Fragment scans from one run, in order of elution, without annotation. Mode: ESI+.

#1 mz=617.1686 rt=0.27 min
63.0509, 1 / 70.0365, 2 / 84.0091, 2 / 112.8953, 2 /
170.9969, 2 / 293.0547, 10 / 311.0656, 11 / 485.3017, 8 /
486.3069, 2 / 617.1685, 100

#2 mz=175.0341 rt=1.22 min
88.0215, 12 / 92.9005, 9 / 125.0033, 7 / 133.9270, 10 /
146.0603, 100 / 147.0632, 8 / 151.9378, 47 / 156.1024, 34 /
175.0349, 36

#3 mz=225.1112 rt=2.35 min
83.9550, 6 / 93.0705, 9 / 147.9041, 7 / 161.0962, 8 /
166.0557, 8 / 179.1070, 9 / 207.1025, 8 / 225.1104, 100

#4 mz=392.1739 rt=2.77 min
70.0656, 4 / 86.0966, 19 / 141.0700, 3 / 155.0859, 3 /
173.0959, 4 / 173.1322, 3 / 201.1630, 4 / 211.1482, 27 /
229.1585, 41 / 230.1600, 3 / 247.1694, 100 / 248.1735, 5 /
257.1528, 10 / 259.1681, 3 / 275.1635, 22 / 293.1743, 22

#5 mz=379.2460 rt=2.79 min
54.9734, 7 / 59.9216, 5 / 64.0680, 7 / 86.0965, 11 /
164.1167, 9 / 181.9781, 8 / 379.2483, 100

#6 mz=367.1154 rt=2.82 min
86.0969, 6 / 90.9766, 7 / 95.0858, 7 / 105.0703, 6 /
107.0859, 8 / 120.0817, 5 / 145.1016, 6 / 147.1172, 7 /
148.9668, 5 / 149.0998, 5 / 159.1166, 6 / 163.9594, 5 /
313.2171, 8 / 349.2004, 9 / 367.1165, 100

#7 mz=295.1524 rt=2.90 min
81.0702, 7 / 92.8844, 6 / 157.1017, 8 / 249.1638, 10 /
273.0422, 11 / 277.1409, 8 / 295.1496, 100

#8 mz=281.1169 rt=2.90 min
65.9311, 4 / 74.0970, 3 / 80.1098, 4 / 107.0489, 51 /
121.0646, 38 / 123.0440, 94 / 133.0649, 85 / 137.0598, 29 /
149.0597, 60 / 153.0667, 5 / 157.0651, 15 / 161.0600, 7 /
171.0806, 18 / 173.0596, 4 / 174.0679, 4 / 217.1233, 5 /
233.2066, 4 / 256.2068, 5 / 281.1155, 100

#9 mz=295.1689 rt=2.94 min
81.0701, 3 / 86.0965, 3 / 105.0693, 3 / 119.0857, 3 /
131.0852, 4 / 143.0865, 4 / 181.1012, 6 / 183.1177, 3 /
193.1016, 4 / 206.1073, 3 / 207.1173, 11 / 209.1322, 13 /
220.1243, 3 / 221.1332, 6 / 234.1412, 3 / 236.2479, 3 /
248.1642, 3 / 249.1639, 100 / 249.1873, 5 / 250.1691, 6 /
267.1382, 13 / 295.1732, 67

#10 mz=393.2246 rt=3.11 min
50.9205, 4 / 52.0818, 4 / 54.0229, 4 / 55.0839, 5 /
62.9246, 4 / 86.0967, 13 / 91.9134, 6 / 197.0693, 5 /
250.8982, 5 / 301.0604, 6 / 310.9699, 6 / 313.1522, 42 /
353.8592, 6 / 375.2181, 13 / 393.2271, 100

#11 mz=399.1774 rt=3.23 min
84.0808, 7 / 86.0966, 7 / 148.1121, 10 / 317.2350, 23 /
381.2791, 7 / 399.1765, 100

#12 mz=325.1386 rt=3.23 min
95.9043, 2 / 107.0862, 2 / 146.0577, 20 / 159.1188, 2 /
184.0734, 2 / 202.0839, 100 / 203.0878, 3 / 225.0207, 3 /
243.0326, 4 / 261.0422, 51 / 281.1630, 3 / 284.0573, 3 /
314.0416, 2 / 325.1404, 73

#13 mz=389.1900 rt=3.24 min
53.0755, 3 / 54.0010, 3 / 61.0650, 3 / 80.0765, 4 /
117.0631, 4 / 145.8518, 4 / 209.8569, 4 / 371.2211, 31 /
389.1934, 100

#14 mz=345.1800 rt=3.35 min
69.8877, 3 / 70.0654, 5 / 85.0650, 6 / 93.0701, 4 /
119.0856, 3 / 138.1663, 3 / 178.0841, 6 / 190.0840, 25 /
202.0839, 5 / 327.1671, 100 / 328.1698, 6 / 345.1752, 79

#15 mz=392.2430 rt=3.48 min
86.0970, 13 / 100.0394, 37 / 107.0860, 14 / 119.0856, 27 /
120.0808, 24 / 145.1013, 31 / 157.1017, 7 / 171.1172, 26 /
195.1180, 17 / 209.1349, 11 / 225.1650, 15 / 227.1805, 14 /
230.1550, 13 / 248.1650, 7 / 251.1798, 100 / 252.1832, 7 /
253.1957, 33 / 268.2061, 26 / 269.1906, 7 / 286.2163, 31 /
297.1839, 26 / 310.2165, 82 / 312.2335, 17 / 314.2127, 26 /
328.2273, 74 / 356.2223, 62 / 373.2014, 14 / 374.2356, 61

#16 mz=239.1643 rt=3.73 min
67.0548, 11 / 69.0703, 10 / 71.0861, 18 / 79.0545, 10 /
81.0702, 10 / 93.0701, 10 / 95.0855, 19 / 97.0649, 50 /
99.0805, 13 / 105.0700, 11 / 109.1014, 14 / 113.0599, 31 /
119.0858, 18 / 121.1014, 5 / 125.0597, 22 / 127.1116, 16 /
133.1012, 10 / 137.0958, 16 / 155.1068, 14 / 161.1325, 16 /
175.1485, 14 / 179.1432, 10 / 193.1589, 100 / 194.1630, 5 /
197.1537, 5 / 203.1435, 5 / 221.1541, 79 / 239.1617, 66

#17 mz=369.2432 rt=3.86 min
81.0700, 11 / 91.9121, 12 / 93.0703, 10 / 95.0856, 28 /
107.0857, 10 / 145.1014, 20 / 147.1170, 9 / 155.0861, 21 /
157.1013, 94 / 159.1166, 11 / 169.1014, 18 / 171.1165, 21 /
173.0964, 21 / 173.1322, 9 / 175.1117, 47 / 183.1168, 30 /
195.1171, 21 / 197.1325, 26 / 209.1338, 37 / 211.1483, 13 /
223.1482, 12 / 227.1434, 23 / 237.1629, 11 / 243.1382, 10 /
251.1800, 12 / 268.1827, 41 / 333.2216, 32 / 351.2332, 100

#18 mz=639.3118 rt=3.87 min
75.9440, 1 / 91.9104, 1 / 106.9660, 1 / 111.0367, 2 /
119.0125, 1 / 212.0660, 60 / 213.0700, 2 / 219.1234, 1 /
224.0661, 81 / 225.0702, 3 / 293.1871, 1 / 337.1497, 5 /
345.1555, 100 / 346.1587, 8 / 389.1452, 45 / 390.1478, 3 /
470.2394, 18 / 514.2292, 38 / 515.2352, 5 / 529.4067, 2 /
546.9116, 1 / 639.3115, 8

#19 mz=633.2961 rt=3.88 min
138.1410, 4 / 140.0677, 3 / 193.1896, 3 / 224.0592, 4 /
254.0720, 5 / 383.1285, 100 / 401.1376, 45 / 402.1423, 4 /
407.4495, 4 / 508.2124, 36 / 633.2985, 20

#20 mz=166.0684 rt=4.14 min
56.9653, 2 / 84.9599, 100 / 102.9704, 17 / 105.0699, 2 /
107.0855, 3 / 119.0853, 2 / 120.9808, 6 / 121.1014, 3 /
125.9641, 2 / 125.9860, 4 / 132.0811, 4 / 133.0887, 13 /
142.9672, 10 / 143.9969, 5 / 147.1170, 3 / 151.0451, 4 /
166.0686, 72

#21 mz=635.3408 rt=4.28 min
96.8787, 1 / 140.0678, 2 / 148.0735, 15 / 180.1021, 1 /
202.0840, 42 / 203.0880, 2 / 204.0636, 13 / 206.0791, 17 /
327.1696, 11 / 331.1629, 100 / 332.1661, 7 / 474.7742, 2 /
533.9720, 2 / 635.3362, 2

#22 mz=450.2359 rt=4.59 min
67.0547, 2 / 81.0700, 2 / 91.0540, 2 / 93.0018, 2 /
94.8834, 2 / 95.0855, 4 / 107.0854, 3 / 109.1012, 4 /
121.1008, 3 / 131.0847, 2 / 132.0424, 12 / 133.1013, 3 /
136.1122, 2 / 145.1006, 2 / 146.0577, 84 / 159.1172, 3 /
191.0555, 61 / 192.0615, 3 / 268.0097, 2 / 281.1621, 40 /
287.0290, 2 / 295.8439, 2 / 321.1002, 2 / 325.1546, 12 /
341.1205, 3 / 405.1574, 2 / 413.3046, 2 / 450.2364, 100

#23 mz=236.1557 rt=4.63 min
56.9656, 2 / 67.0547, 2 / 70.0480, 2 / 74.9826, 2 /
91.9143, 3 / 93.0700, 3 / 109.1016, 3 / 119.0853, 3 /
121.1010, 5 / 133.1015, 4 / 135.0805, 4 / 147.1170, 3 /
159.1168, 4 / 173.1315, 3 / 181.0878, 4 / 195.1386, 4 /
195.7776, 2 / 201.1272, 3 / 217.1589, 100 / 218.1619, 28 /
219.1381, 4 / 221.1326, 45 / 236.1539, 17

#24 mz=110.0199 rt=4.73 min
55.0547, 2 / 67.0546, 12 / 72.9374, 4 / 77.9990, 11 /
81.0702, 5 / 86.0064, 1 / 87.0042, 100 / 88.0043, 4 /
90.9479, 1 / 96.0094, 10

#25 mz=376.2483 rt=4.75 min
61.0112, 7 / 81.0701, 7 / 95.0854, 9 / 100.0394, 6 /
119.0859, 7 / 121.1010, 11 / 128.8833, 6 / 135.1172, 6 /
145.1015, 10 / 157.1003, 6 / 159.1167, 7 / 171.1169, 53 /
178.1228, 6 / 183.1170, 8 / 197.1307, 6 / 225.1641, 6 /
230.1538, 43 / 248.1652, 5 / 253.1945, 58 / 270.2197, 6 /
288.2334, 6 / 299.2001, 21 / 312.2306, 66 / 330.2423, 59 /
340.2269, 20 / 357.2735, 7 / 358.2399, 44 / 376.2517, 100

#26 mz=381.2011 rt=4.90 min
55.0551, 5 / 69.0701, 9 / 93.9619, 6 / 109.1014, 12 /
119.0865, 5 / 145.1012, 7 / 157.1008, 13 / 159.1174, 10 /
173.1324, 7 / 185.1323, 10 / 244.8543, 6 / 288.2336, 6 /
381.2020, 100

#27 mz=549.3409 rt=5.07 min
109.0634, 6 / 134.0964, 10 / 180.1022, 100 / 257.1658, 29 /
417.3458, 7

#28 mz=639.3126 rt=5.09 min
128.9482, 3 / 212.0657, 28 / 224.0661, 100 / 313.1533, 14 /
315.1664, 7 / 335.1342, 64 / 337.1499, 21 / 347.1350, 28 /
431.6690, 3 / 455.0896, 3 / 512.3773, 3 / 629.1313, 4

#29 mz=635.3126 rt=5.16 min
91.9111, 2 / 164.0477, 6 / 180.1022, 7 / 224.0599, 21 /
236.0603, 2 / 242.0706, 6 / 254.0708, 4 / 331.1375, 21 /
332.1402, 2 / 343.1405, 14 / 349.1438, 100 / 350.1462, 9 /
361.1439, 4 / 367.1537, 23 / 368.1573, 1 / 372.1612, 2 /
385.1410, 8 / 418.6843, 1 / 456.2174, 9 / 462.3190, 1 /
510.2278, 14 / 511.2345, 1 / 635.3166, 2

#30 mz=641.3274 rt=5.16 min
202.0842, 2 / 212.0659, 34 / 213.0703, 1 / 224.0661, 100 /
225.0696, 4 / 315.1672, 17 / 337.1499, 65 / 338.1539, 5 /
349.1504, 10 / 641.3295, 2

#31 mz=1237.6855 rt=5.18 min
91.9130, 3 / 148.0734, 16 / 190.0833, 1 / 202.0839, 71 /
203.0861, 1 / 212.0659, 25 / 224.0661, 96 / 225.0689, 3 /
315.1677, 100 / 316.1698, 8 / 327.1683, 17 / 337.1499, 63 /
338.1531, 3 / 349.1494, 12 / 619.3483, 7 / 641.3303, 7 /
929.8342, 1

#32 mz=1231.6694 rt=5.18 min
60.0693, 2 / 104.9797, 2 / 109.9958, 2 / 111.0560, 2 /
138.0954, 2 / 197.8220, 2 / 224.0596, 5 / 242.0704, 3 /
331.1372, 4 / 343.1335, 3 / 349.1438, 100 / 350.1484, 4 /
361.1412, 2 / 367.1547, 30 / 385.1433, 4 / 390.0453, 2 /
456.2174, 8 / 510.2290, 13 / 540.5950, 2 / 635.3126, 3 /
884.2654, 3 / 907.8454, 2

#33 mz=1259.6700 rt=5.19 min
101.9179, 7 / 224.0660, 100 / 315.1685, 27 / 337.1488, 78 /
387.8297, 7 / 423.3709, 7 / 601.8445, 7 / 634.0545, 6 /
964.4391, 6

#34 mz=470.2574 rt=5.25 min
67.0547, 1 / 80.9479, 2 / 81.0700, 1 / 95.0854, 2 /
107.0855, 2 / 109.1010, 2 / 121.1012, 2 / 123.1164, 1 /
125.0965, 1 / 171.1387, 11 / 199.1501, 1 / 254.1573, 1 /
267.9484, 1 / 278.0339, 1 / 327.1434, 1 / 429.2311, 31 /
430.2321, 2 / 430.3979, 1 / 447.2422, 100 / 448.2452, 13

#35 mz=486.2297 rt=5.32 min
91.9128, 9 / 103.1085, 4 / 111.0172, 4 / 121.1014, 5 /
140.8571, 4 / 211.7817, 5 / 298.0486, 6 / 379.7125, 5 /
418.0098, 6 / 427.1936, 8 / 445.2035, 100 / 463.2134, 30

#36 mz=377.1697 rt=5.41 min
58.0657, 3 / 69.9121, 3 / 77.0456, 3 / 85.0651, 5 /
87.9786, 3 / 95.0857, 7 / 97.0648, 4 / 145.1017, 5 /
146.1051, 4 / 151.1397, 4 / 171.1168, 6 / 186.2408, 3 /
253.1954, 4 / 287.0251, 4 / 312.2673, 6 / 358.2772, 4 /
377.1705, 100

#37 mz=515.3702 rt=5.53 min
91.9097, 3 / 91.9145, 3 / 337.7073, 3 / 345.2428, 3 /
363.2512, 4 / 401.1642, 4 / 515.3746, 100

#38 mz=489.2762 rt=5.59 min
80.9483, 9 / 95.0861, 6 / 105.9271, 6 / 205.1620, 7 /
227.8286, 7 / 310.2122, 8 / 425.2778, 100 / 489.2788, 47

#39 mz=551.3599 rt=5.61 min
80.9481, 3 / 91.9125, 4 / 136.1120, 49 / 148.0596, 3 /
180.1019, 100 / 181.1042, 5 / 243.9410, 3 / 259.1804, 14 /
325.1261, 3 / 338.8238, 3 / 512.5621, 3

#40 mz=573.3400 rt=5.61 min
146.0571, 7 / 148.0737, 9 / 202.0835, 100 / 250.1653, 7 /
315.1685, 59 / 327.1677, 26 / 376.0270, 7

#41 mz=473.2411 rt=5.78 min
73.9295, 1 / 80.9481, 100 / 81.0700, 3 / 82.9450, 6 /
91.9117, 2 / 93.0703, 2 / 95.0856, 2 / 107.0857, 2 /
109.1009, 3 / 120.0896, 1 / 121.1014, 2 / 123.1174, 1 /
139.1121, 1 / 145.1006, 2 / 149.0959, 2 / 204.7710, 1 /
213.1622, 2 / 351.2263, 1 / 368.2859, 2 / 413.2384, 6 /
431.2491, 6 / 432.2532, 3 / 437.2627, 13 / 438.2702, 1 /
449.2580, 14 / 450.2605, 7 / 467.2661, 2 / 473.2363, 3

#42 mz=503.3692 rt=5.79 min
65.9593, 3 / 111.9912, 3 / 145.8827, 3 / 166.9297, 3 /
275.2985, 3 / 435.2485, 26 / 503.3733, 100

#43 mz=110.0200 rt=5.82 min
67.0546, 9 / 72.9375, 3 / 77.9990, 11 / 81.0701, 3 /
86.0065, 2 / 87.0042, 100 / 88.0042, 4 / 90.9476, 2 /
96.0093, 11 / 97.0097, 3

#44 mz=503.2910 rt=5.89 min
214.0845, 1 / 324.2295, 19 / 369.2508, 4 / 395.2672, 7 /
439.2934, 100 / 440.2957, 12 / 485.3573, 1 / 503.2921, 66

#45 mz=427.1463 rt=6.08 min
90.9775, 1 / 91.9119, 2 / 95.0857, 4 / 109.1007, 2 /
117.1160, 2 / 119.0854, 2 / 121.1013, 2 / 135.0798, 2 /
147.1167, 2 / 149.0963, 38 / 159.1174, 2 / 189.1272, 2 /
222.1729, 2 / 236.8457, 2 / 355.2603, 2 / 359.1599, 100 /
360.1647, 10 / 409.3091, 3 / 427.1464, 3

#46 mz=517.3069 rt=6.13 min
67.9548, 6 / 160.0752, 6 / 290.9605, 7 / 294.0462, 6 /
338.2456, 13 / 351.1486, 7 / 447.9215, 6 / 453.3098, 100 /
454.3074, 9 / 517.3084, 67

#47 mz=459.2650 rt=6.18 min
70.9106, 2 / 91.9117, 3 / 149.0960, 3 / 255.2074, 3 /
301.7845, 2 / 396.4207, 3 / 459.2647, 100

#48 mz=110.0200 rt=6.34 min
67.0545, 7 / 69.0450, 1 / 72.9374, 3 / 77.9990, 13 /
81.0700, 1 / 87.0042, 100 / 88.0044, 7 / 90.9479, 3 /
96.0093, 11 / 97.0096, 3

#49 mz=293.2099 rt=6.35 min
81.0702, 8 / 83.0860, 9 / 91.0538, 8 / 93.0701, 8 /
95.0492, 15 / 95.0856, 14 / 107.0856, 8 / 117.0701, 6 /
151.1120, 23 / 163.1117, 7 / 168.1019, 7 / 221.2580, 6 /
275.2004, 10 / 293.2090, 100

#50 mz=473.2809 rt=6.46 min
64.9779, 21 / 124.1685, 4 / 140.8510, 4 / 200.9517, 16 /
310.2609, 5 / 389.3019, 5 / 424.1714, 4 / 473.2778, 100

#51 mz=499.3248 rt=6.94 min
90.9770, 10 / 99.9778, 2 / 102.9823, 2 / 158.9647, 6 /
226.9517, 3 / 350.8869, 3 / 358.4370, 3 / 392.7336, 3 /
452.3596, 2 / 452.4333, 3 / 499.3183, 100

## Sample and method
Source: Rattus norvegicus
MS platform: Q Exactive
Preparation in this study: Fecal extracts analysed by reversed-phase C18 LC-MS/MS on a Q Exactive in positive mode.
Material: feces
Setting: chronic disruption of rhythms
Treatment: prebiotic diet
Data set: ONR Primary - Rat - fecal
MassIVE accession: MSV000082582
